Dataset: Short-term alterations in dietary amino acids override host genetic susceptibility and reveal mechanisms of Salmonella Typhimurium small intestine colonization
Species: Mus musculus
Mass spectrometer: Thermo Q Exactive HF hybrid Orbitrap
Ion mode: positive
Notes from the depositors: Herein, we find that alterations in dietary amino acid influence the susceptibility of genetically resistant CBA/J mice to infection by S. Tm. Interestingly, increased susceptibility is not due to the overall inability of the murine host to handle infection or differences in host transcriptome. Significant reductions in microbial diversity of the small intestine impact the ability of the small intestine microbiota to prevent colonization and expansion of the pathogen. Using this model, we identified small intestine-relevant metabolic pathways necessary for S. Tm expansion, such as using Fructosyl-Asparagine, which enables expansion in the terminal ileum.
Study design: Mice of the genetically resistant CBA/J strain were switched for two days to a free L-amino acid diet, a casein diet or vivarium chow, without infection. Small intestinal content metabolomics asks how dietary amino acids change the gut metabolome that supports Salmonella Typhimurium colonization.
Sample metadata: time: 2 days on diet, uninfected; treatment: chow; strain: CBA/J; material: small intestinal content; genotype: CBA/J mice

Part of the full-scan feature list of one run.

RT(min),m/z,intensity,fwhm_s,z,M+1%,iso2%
8.99,157.109,5.6e5,5,2,20,-
8.99,646.809,2.9e6,5,2,66,-
8.99,531.314,1.2e6,5,1,25,-
8.99,608.809,6.4e5,7,2,78,-
8.99,425.239,5.8e5,7,1,21,-
8.99,161.129,1.7e6,7,1,9,-
8.99,319.125,1.0e6,7,-,-,-
8.99,502.214,8.0e5,8,1,21,-
9.01,586.819,6.1e5,8,-,-,-
9.02,324.167,4.6e5,7,-,-,-
9.03,403.255,2.3e6,5,1,21,-
9.03,488.283,8.9e5,5,1,23,-
9.03,350.182,5.2e5,8,1,21,-
9.03,476.272,4.7e5,6,1,22,-
9.04,384.188,5.6e5,5,-,-,-
9.05,360.150,2.5e6,6,1,15,-
9.05,305.134,1.0e6,5,1,12,-
9.05,347.156,8.0e5,5,1,15,-
9.05,218.150,5.3e5,8,-,-,-
9.05,446.152,5.0e5,6,1,19,-
9.06,501.230,1.1e6,9,1,21,-
9.06,671.859,5.8e5,7,-,-,-
9.06,359.229,5.1e5,5,-,-,-
9.06,301.169,4.9e5,6,-,-,-
9.06,601.330,4.6e5,6,1,27,-
9.07,262.103,1.1e6,5,1,10,-
9.07,670.856,2.2e6,6,2,68,-
9.07,193.082,2.2e6,4,1,8,-
9.07,492.192,1.8e6,5,-,-,-
9.07,184.073,1.3e6,15,-,-,-
9.07,401.178,6.3e5,5,1,22,-
9.07,318.130,4.8e5,10,1,15,-
9.08,276.155,3.3e6,5,1,12,-
9.08,74.096,3.2e6,12,-,-,-
9.08,406.172,6.0e5,5,1,26,-
9.08,190.082,5.7e5,5,-,-,-
9.08,356.193,7.3e5,5,1,20,-
9.08,521.296,7.2e5,10,2,58,-
9.08,256.166,5.7e5,5,-,-,-
9.09,820.868,7.9e5,6,2,81,-
